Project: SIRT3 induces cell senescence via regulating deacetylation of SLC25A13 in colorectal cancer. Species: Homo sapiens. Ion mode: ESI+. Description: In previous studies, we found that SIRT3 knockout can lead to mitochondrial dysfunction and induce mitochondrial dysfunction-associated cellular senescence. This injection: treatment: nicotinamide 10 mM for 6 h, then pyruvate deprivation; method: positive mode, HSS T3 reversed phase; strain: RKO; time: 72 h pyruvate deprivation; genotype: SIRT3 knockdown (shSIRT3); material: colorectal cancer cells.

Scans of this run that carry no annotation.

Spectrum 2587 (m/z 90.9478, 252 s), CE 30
72.9376   999; 90.9479   514; 65.0391   283; 73.0472   280; 56.9653   81; 63.0330   42; 73.0844   40

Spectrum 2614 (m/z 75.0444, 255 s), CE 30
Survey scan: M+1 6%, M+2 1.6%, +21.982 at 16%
75.0445   999; 57.0341   150; 58.0293   27; 58.0657   13; 56.9653   8; 58.0372   7

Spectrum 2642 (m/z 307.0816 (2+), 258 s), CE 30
130.0494   999; 84.0447   935; 179.0477   439; 231.0423   307; 177.0321   239; 76.0219   238; 76.0397   233; 162.0212   226; 355.0722   218; 235.0193   138; 233.0581   121; 243.0420   94; 257.0757   84; 275.5661   73; 131.0445   62; 209.0045   57; 199.0708   53; 211.0192   52

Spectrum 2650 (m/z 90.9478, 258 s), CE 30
72.9375   999; 90.9479   547; 73.0472   296; 65.0391   267; 56.9653   102; 63.0331   55; 73.0844   44; 61.0108   21

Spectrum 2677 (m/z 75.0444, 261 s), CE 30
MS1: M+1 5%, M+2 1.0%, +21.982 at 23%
75.0445   999; 57.0341   192; 58.0294   34; 58.0658   15; 56.9654   10; 58.0374   8; 55.0550   6

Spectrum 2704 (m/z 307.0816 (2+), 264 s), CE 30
84.0447   999; 130.0495   999; 179.0477   381; 231.0424   331; 76.0397   258; 177.0321   258; 162.0213   226; 355.0719   210; 76.0219   204; 235.0195   150; 243.0422   107; 233.0584   103; 257.0751   84; 275.5661   79; 131.0446   74; 211.0201   73; 209.0042   56; 298.5681   54

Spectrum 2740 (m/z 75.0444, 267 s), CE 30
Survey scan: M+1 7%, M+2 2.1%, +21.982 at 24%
75.0445   999; 57.0341   151; 58.0293   31; 58.0657   24; 58.0374   9; 56.9653   8; 70.0516   5

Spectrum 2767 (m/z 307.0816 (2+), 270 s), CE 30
84.0447   999; 130.0494   983; 179.0477   371; 231.0423   323; 177.0321   264; 76.0396   245; 76.0219   214; 355.0719   198; 162.0212   193; 235.0195   161; 233.0583   98; 243.0426   95; 257.0751   88; 131.0445   73; 275.5657   68; 209.0041   58; 140.0159   58; 211.0196   48

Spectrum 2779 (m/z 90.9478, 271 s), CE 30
72.9375   999; 90.9479   521; 73.0472   308; 65.0391   278; 56.9654   114; 63.0331   68; 73.0844   47

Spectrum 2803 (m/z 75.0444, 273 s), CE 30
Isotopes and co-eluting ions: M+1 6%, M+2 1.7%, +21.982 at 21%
75.0444   999; 57.0341   191; 58.0294   51; 58.0657   24; 56.9654   13; 69.1376   12; 58.0374   11

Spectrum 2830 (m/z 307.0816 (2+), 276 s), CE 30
130.0495   999; 84.0447   922; 231.0424   302; 179.0477   296; 177.0321   264; 76.0397   239; 355.0721   220; 76.0220   155; 235.0197   153; 162.0213   142; 243.0421   113; 257.0753   85; 275.5661   79; 131.0447   74; 233.0587   69; 298.5678   57; 211.0191   56; 140.0160   51

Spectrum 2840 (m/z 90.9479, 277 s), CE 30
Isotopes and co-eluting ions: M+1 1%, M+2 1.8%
72.9376   999; 90.9479   566; 65.0391   260; 73.0472   233; 56.9654   137; 63.0332   63; 73.0844   36

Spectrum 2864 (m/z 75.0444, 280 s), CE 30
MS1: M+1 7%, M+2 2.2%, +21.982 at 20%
75.0445   999; 57.0341   136; 58.0293   26; 58.0657   17; 56.9653   10; 58.0374   9

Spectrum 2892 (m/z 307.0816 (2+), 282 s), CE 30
130.0495   999; 84.0447   991; 231.0423   303; 179.0478   264; 76.0397   248; 177.0320   244; 355.0722   206; 235.0195   138; 76.0220   108; 162.0214   104; 257.0755   96; 275.5658   87; 243.0421   87; 131.0446   74; 233.0579   71; 199.0704   56; 211.0197   54; 298.5674   50

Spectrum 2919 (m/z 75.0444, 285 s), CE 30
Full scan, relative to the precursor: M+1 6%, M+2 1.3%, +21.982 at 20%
75.0445   999; 57.0341   149; 58.0294   27; 58.0658   17; 56.9654   13; 58.0375   7

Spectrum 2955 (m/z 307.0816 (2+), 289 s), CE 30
84.0447   999; 130.0495   976; 231.0425   320; 177.0321   280; 76.0397   267; 179.0477   236; 355.0723   230; 235.0192   152; 162.0213   134; 243.0421   112; 76.0219   110; 257.0759   94; 275.5657   77; 131.0446   73; 233.0579   70; 211.0196   67; 298.5678   59; 199.0704   56

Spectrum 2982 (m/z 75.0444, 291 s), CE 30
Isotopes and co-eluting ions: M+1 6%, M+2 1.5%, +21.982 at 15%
75.0445   999; 57.0341   208; 58.0294   56; 58.0657   23; 56.9653   14; 58.0374   11

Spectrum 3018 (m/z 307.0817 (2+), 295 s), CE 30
130.0494   999; 84.0447   956; 231.0424   293; 76.0397   238; 177.0321   233; 355.0723   231; 179.0478   203; 235.0195   148; 243.0423   93; 162.0211   86; 257.0757   85; 76.0219   79; 275.5663   75; 131.0446   66; 211.0193   57; 140.0159   57; 233.0587   53; 209.0042   49

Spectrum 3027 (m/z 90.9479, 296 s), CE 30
72.9376   999; 90.9479   508; 73.0473   271; 65.0391   248; 56.9655   135; 63.0331   45

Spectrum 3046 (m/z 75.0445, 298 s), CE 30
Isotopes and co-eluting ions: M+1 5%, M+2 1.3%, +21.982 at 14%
75.0445   999; 57.0341   188; 58.0294   46; 58.0658   24; 56.9654   18; 58.0374   9

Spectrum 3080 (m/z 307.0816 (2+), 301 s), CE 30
130.0495   999; 84.0447   925; 231.0424   347; 76.0397   273; 177.0321   269; 179.0477   221; 355.0724   216; 235.0196   145; 243.0423   126; 162.0212   101; 257.0752   86; 275.5662   84; 76.0219   74; 131.0448   63; 298.5682   60; 233.0583   57; 211.0199   55; 199.0704   53

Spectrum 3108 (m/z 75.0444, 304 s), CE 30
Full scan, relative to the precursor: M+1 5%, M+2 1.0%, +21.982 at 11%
75.0445   999; 57.0341   153; 58.0293   37; 58.0657   21; 56.9654   15; 58.0374   9

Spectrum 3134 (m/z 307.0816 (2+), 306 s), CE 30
130.0494   999; 84.0447   961; 231.0424   336; 177.0320   261; 76.0397   234; 355.0724   216; 179.0477   201; 235.0194   157; 243.0424   106; 257.0759   94; 162.0212   79; 275.5663   75; 131.0445   68; 76.0220   63; 211.0196   60; 209.0040   53; 140.0159   51; 131.0531   47

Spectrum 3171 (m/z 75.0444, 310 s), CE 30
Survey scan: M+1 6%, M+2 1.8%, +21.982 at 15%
75.0445   999; 57.0341   127; 58.0293   27; 58.0656   16; 56.9653   10; 58.0374   7

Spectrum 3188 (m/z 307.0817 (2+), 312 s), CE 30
130.0495   999; 84.0447   975; 231.0424   321; 177.0320   256; 355.0721   247; 76.0397   233; 179.0477   193; 235.0194   146; 243.0422   103; 257.0755   89; 162.0212   84; 275.5656   78; 131.0445   65; 76.0219   62; 140.0159   58; 298.5684   57; 211.0196   57; 142.0491   51

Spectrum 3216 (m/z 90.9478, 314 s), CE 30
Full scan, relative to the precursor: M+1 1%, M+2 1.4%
72.9376   999; 90.9479   495; 73.0473   256; 65.0391   207; 56.9654   140; 63.0332   55; 73.0845   44; 88.0232   35

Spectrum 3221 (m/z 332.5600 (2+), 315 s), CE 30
123.0550   999; 136.0613   765; 97.0285   146; 428.0344   135; 348.0685   83; 124.0391   64; 232.0820   56; 124.0586   53; 137.0658   36; 116.0705   23; 106.0289   21; 429.0362   20

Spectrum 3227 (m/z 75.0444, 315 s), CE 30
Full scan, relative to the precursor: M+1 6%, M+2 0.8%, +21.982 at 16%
75.0444   999; 57.0341   164; 58.0293   37; 58.0657   23; 56.9655   14; 58.0374   8

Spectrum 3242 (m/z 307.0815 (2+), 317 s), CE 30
84.0446   999; 130.0494   930; 231.0424   338; 177.0321   266; 76.0397   251; 355.0720   219; 179.0477   199; 235.0193   149; 243.0421   110; 275.5663   87; 257.0756   86; 162.0213   85; 298.5684   66; 131.0445   63; 199.0703   56; 76.0220   54; 211.0199   51; 140.0157   45

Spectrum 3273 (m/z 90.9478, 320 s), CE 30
72.9375   999; 90.9479   517; 65.0391   252; 73.0472   248; 56.9654   173; 63.0331   47; 73.0844   44; 88.0233   20

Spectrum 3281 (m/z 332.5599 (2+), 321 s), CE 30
123.0550   999; 136.0612   805; 97.0285   149; 428.0345   128; 348.0687   68; 124.0585   67; 124.0390   62; 232.0819   50; 137.0657   36; 106.0285   30

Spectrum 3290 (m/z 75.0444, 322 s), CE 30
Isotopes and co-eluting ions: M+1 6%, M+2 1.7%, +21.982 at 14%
75.0445   999; 57.0341   133; 58.0293   28; 58.0657   15; 56.9654   9; 58.0374   7

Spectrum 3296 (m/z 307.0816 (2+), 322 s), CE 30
130.0494   999; 84.0446   922; 231.0423   317; 76.0397   258; 177.0320   256; 355.0717   243; 179.0477   184; 235.0195   147; 243.0422   109; 257.0749   88; 298.5686   73; 162.0211   73; 275.5655   67; 76.0219   60; 131.0445   59; 140.0156   55; 211.0192   54; 199.0707   52

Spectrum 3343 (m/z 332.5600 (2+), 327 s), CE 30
123.0550   999; 136.0612   755; 97.0285   157; 428.0345   132; 348.0688   69; 232.0814   60; 124.0585   58; 124.0391   52; 137.0659   30; 106.0285   23

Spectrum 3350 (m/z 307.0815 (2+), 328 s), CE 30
130.0494   999; 84.0446   926; 231.0423   331; 177.0319   248; 355.0720   246; 76.0397   246; 179.0478   172; 235.0197   170; 243.0421   118; 257.0756   88; 162.0213   86; 131.0445   73; 275.5659   60; 211.0197   54; 307.0823   52; 140.0156   51; 298.5689   47; 76.0221   46

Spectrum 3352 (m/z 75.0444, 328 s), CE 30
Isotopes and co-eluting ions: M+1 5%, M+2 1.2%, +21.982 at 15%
75.0445   999; 57.0341   119; 58.0293   26; 58.0657   16; 56.9654   8; 55.0548   7

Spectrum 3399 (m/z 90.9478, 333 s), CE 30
72.9376   999; 90.9479   552; 65.0391   264; 73.0472   204; 56.9654   134; 63.0330   50; 73.0844   50

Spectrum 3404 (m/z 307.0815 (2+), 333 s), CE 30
130.0495   999; 84.0447   894; 231.0423   321; 177.0321   264; 76.0397   245; 355.0722   238; 179.0476   160; 235.0193   149; 243.0421   101; 257.0756   71; 275.5664   64; 211.0192   64; 131.0444   59; 162.0210   55; 209.0037   53; 307.0827   48; 298.5677   47; 131.0527   45

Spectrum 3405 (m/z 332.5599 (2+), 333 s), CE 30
123.0550   999; 136.0612   751; 97.0285   155; 428.0347   133; 348.0682   74; 124.0585   59; 232.0817   52; 124.0390   39; 137.0658   36; 106.0287   21

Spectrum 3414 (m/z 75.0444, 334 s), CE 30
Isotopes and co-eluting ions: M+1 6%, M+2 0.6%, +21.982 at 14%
75.0444   999; 57.0341   120; 58.0293   24; 58.0658   14; 56.9653   13

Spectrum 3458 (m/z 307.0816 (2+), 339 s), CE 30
130.0494   999; 84.0446   926; 231.0421   319; 76.0396   255; 177.0319   244; 355.0721   240; 179.0477   159; 235.0193   142; 243.0423   94; 257.0755   86; 275.5663   81; 131.0446   79; 162.0211   68; 298.5682   63; 199.0701   58; 211.0193   52; 409.0825   51; 140.0159   50

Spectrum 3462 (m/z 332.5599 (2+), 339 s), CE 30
123.0550   999; 136.0612   749; 428.0345   135; 97.0285   132; 348.0685   72; 124.0586   57; 232.0817   50; 137.0659   30; 124.0391   25; 106.0287   23

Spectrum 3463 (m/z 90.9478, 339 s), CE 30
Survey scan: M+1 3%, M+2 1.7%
72.9375   999; 90.9479   520; 65.0391   227; 73.0472   178; 56.9654   100; 63.0331   43; 73.9378   28; 73.0844   26

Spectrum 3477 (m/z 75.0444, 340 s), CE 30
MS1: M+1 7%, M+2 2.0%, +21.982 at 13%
75.0445   999; 57.0341   131; 58.0293   25; 58.0657   14; 56.9653   8; 55.0548   6

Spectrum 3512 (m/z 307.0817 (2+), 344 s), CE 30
130.0494   999; 84.0447   962; 231.0423   324; 177.0321   249; 76.0396   236; 355.0722   215; 179.0477   151; 235.0196   150; 243.0420   96; 257.0756   96; 131.0447   77; 211.0196   73; 209.0038   57; 162.0209   54; 275.5657   51; 140.0160   49; 298.5688   49; 142.0495   47

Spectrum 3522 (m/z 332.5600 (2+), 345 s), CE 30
123.0550   999; 136.0612   725; 97.0285   144; 428.0346   132; 348.0685   73; 124.0585   59; 232.0818   54; 137.0655   34; 124.0392   25

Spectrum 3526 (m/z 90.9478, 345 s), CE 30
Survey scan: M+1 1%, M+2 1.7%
72.9375   999; 90.9479   515; 65.0391   225; 73.0472   215; 56.9654   132; 63.0331   47; 73.0844   38

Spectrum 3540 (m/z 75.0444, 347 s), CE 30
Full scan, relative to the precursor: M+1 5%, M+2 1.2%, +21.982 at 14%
75.0445   999; 57.0341   122; 58.0294   25; 58.0658   17; 56.9653   8

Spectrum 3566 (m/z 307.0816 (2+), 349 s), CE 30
84.0446   999; 130.0494   976; 231.0423   352; 177.0320   282; 76.0396   253; 355.0723   205; 235.0194   184; 179.0478   148; 243.0421   97; 257.0757   97; 275.5658   79; 131.0446   72; 211.0195   69; 162.0214   65; 140.0156   58; 142.0493   53; 307.0816   51; 199.0704   50

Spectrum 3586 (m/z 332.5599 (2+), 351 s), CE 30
123.0550   999; 136.0612   792; 97.0285   150; 428.0345   131; 348.0685   69; 124.0585   61; 232.0820   46; 124.0390   36; 137.0658   30; 106.0287   24

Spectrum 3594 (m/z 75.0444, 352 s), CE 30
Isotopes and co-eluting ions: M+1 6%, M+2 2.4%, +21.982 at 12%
75.0445   999; 57.0341   121; 58.0293   19; 56.9654   14; 58.0657   14

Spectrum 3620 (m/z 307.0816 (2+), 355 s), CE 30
130.0494   999; 84.0446   942; 231.0423   312; 76.0397   273; 177.0320   250; 355.0721   244; 179.0477   169; 235.0193   136; 243.0419   125; 257.0757   92; 275.5656   75; 131.0446   59; 140.0157   57; 409.0818   55; 211.0195   55; 199.0703   52; 209.0038   51; 131.0531   51

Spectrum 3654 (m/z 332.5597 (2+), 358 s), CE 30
123.0549   999; 136.0612   768; 97.0285   152; 428.0344   138; 124.0390   73; 348.0683   66; 124.0586   57; 232.0816   55; 142.0316   52; 84.0446   33; 170.0264   32; 137.0654   30; 130.0496   29; 245.0575   24; 106.0285   22; 179.0475   20

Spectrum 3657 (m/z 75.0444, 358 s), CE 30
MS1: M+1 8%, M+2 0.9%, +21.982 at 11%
75.0444   999; 57.0341   130; 58.0293   24; 58.0657   15; 56.9654   14; 58.0372   6

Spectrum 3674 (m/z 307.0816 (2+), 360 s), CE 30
130.0494   999; 84.0446   964; 231.0423   329; 177.0320   254; 76.0396   252; 355.0721   223; 235.0194   169; 179.0476   141; 243.0420   102; 257.0754   89; 131.0446   81; 162.0214   67; 275.5657   64; 199.0706   57; 140.0159   53; 131.0532   50; 211.0188   50; 209.0039   47

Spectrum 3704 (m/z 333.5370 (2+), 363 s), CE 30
84.0446   999; 130.0494   798; 142.0316   413; 136.0612   384; 231.0420   365; 76.0397   343; 123.0550   287; 170.0263   262; 288.0631   249; 302.5251   248; 359.9932   235; 258.9825   191; 245.0573   178; 378.0036   177; 270.9820   147; 179.0479   140; 124.0390   122; 76.0219   122

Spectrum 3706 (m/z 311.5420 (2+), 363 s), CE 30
142.0316   999; 170.0263   671; 76.0219   583; 136.0752   507; 179.0476   500; 245.0577   470; 162.0211   369; 84.0447   318; 308.0897   242; 130.0495   214; 233.0577   199; 231.9952   159; 199.0535   124; 213.9845   124; 116.0163   119; 315.9768   112; 269.9739   106; 205.9799   106

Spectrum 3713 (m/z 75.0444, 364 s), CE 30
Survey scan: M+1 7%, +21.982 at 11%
75.0444   999; 57.0341   130; 58.0294   25; 58.0657   13; 56.9654   12

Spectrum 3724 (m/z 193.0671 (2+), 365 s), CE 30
136.0612   999; 170.0646   440; 56.0501   402; 88.0217   195; 164.9837   134; 284.0796   112; 170.5658   55; 236.0764   43; 135.0436   42; 61.0112   40; 137.0660   38; 148.9888   29; 97.0286   23; 122.0711   23; 115.0209   22

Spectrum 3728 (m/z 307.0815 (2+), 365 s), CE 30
130.0494   999; 84.0446   982; 231.0424   355; 76.0397   271; 177.0320   253; 355.0723   205; 235.0194   159; 179.0477   144; 257.0756   89; 243.0423   87; 131.0447   78; 275.5658   69; 162.0216   67; 211.0193   61; 209.0040   53; 140.0159   49; 199.0704   46; 298.5692   44

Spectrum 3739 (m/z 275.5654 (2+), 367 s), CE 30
243.0422   999; 84.0446   981; 140.0158   716; 179.0477   682; 308.0894   654; 130.0494   521; 142.0492   466; 177.0320   402; 76.0219   384; 162.0212   375; 96.0445   329; 76.0397   272; 258.1322   258; 109.0521   250; 230.1376   249; 114.0547   247; 233.0579   237; 142.0320   228

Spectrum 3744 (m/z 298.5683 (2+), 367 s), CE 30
257.0754   999; 166.0716   963; 84.0446   945; 130.0494   709; 267.0526   281; 76.0397   208; 290.0547   198; 215.5395   178; 291.0632   160; 258.0793   126; 211.0701   125; 298.5686   122; 109.0521   99; 167.0755   84; 231.0419   74; 142.0493   73; 289.0465   73; 322.0271   71

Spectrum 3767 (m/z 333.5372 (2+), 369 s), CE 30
84.0446   999; 130.0494   851; 142.0315   554; 123.0549   421; 136.0612   379; 170.0262   361; 231.0423   355; 76.0397   319; 258.9819   255; 245.0573   225; 359.9931   223; 302.5251   210; 288.0632   208; 378.0034   175; 179.0477   170; 124.0388   150; 76.0218   150; 270.9817   150

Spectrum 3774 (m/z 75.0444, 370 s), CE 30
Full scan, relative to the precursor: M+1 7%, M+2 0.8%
75.0444   999; 57.0341   134; 58.0293   27; 58.0657   16; 56.9654   10; 58.0374   9

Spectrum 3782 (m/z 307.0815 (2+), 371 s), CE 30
130.0494   999; 84.0446   947; 231.0423   298; 76.0397   238; 177.0320   233; 355.0719   215; 179.0478   156; 235.0193   155; 243.0421   113; 257.0754   82; 275.5660   81; 131.0445   79; 211.0196   60; 162.0211   57; 209.0033   55; 140.0159   52; 409.0813   49; 199.0708   48

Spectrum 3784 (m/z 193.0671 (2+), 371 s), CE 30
136.0612   999; 170.0645   433; 56.0501   413; 88.0217   215; 284.0797   120; 170.5658   62; 164.9838   53; 61.0112   51; 236.0766   42; 137.0660   37; 115.0210   29; 97.0285   28

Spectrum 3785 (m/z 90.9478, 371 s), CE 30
72.9375   999; 90.9479   506; 65.0391   247; 73.0472   217; 56.9654   140; 63.0333   53; 88.0233   26; 73.0845   26

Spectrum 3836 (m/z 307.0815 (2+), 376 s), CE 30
130.0494   999; 84.0446   933; 231.0424   304; 177.0320   264; 76.0396   239; 355.0721   230; 235.0192   165; 179.0478   158; 243.0425   97; 257.0752   92; 275.5664   71; 131.0446   70; 211.0195   60; 162.0213   60; 140.0161   53; 209.0034   53; 131.0531   50; 298.5682   50

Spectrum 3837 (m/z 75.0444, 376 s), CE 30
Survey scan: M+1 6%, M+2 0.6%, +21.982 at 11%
75.0444   999; 57.0341   112; 58.0293   23; 56.9655   16; 58.0658   14

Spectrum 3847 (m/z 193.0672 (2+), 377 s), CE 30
136.0612   999; 56.0501   427; 170.0645   413; 88.0217   192; 284.0796   122; 164.9837   60; 170.5657   50; 61.0112   45; 236.0764   43; 137.0659   36; 115.0211   23

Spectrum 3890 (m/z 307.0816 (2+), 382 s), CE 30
130.0495   999; 84.0447   945; 231.0424   322; 76.0397   253; 355.0724   242; 177.0321   240; 235.0197   168; 179.0475   161; 243.0422   112; 257.0755   97; 275.5663   74; 162.0211   64; 131.0445   61; 211.0195   57; 298.5680   56; 409.0830   53; 131.0530   52; 140.0158   51

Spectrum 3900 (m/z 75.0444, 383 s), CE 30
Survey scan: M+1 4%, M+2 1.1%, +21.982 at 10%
75.0445   999; 57.0341   101; 58.0293   13; 58.0657   11; 58.0374   8

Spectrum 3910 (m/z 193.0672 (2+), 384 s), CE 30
136.0612   999; 170.0646   471; 56.0501   427; 88.0218   192; 284.0799   119; 170.5659   73; 164.9838   65; 61.0112   52; 236.0765   45; 137.0661   41; 115.0210   32; 97.0283   24

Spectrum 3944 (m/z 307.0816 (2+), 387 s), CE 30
130.0494   999; 84.0446   998; 231.0422   313; 177.0320   253; 76.0397   247; 355.0720   243; 179.0477   161; 235.0195   151; 257.0757   107; 243.0417   101; 131.0446   77; 275.5656   76; 162.0213   64; 211.0195   63; 209.0042   54; 409.0832   53; 298.5691   52; 131.0532   49
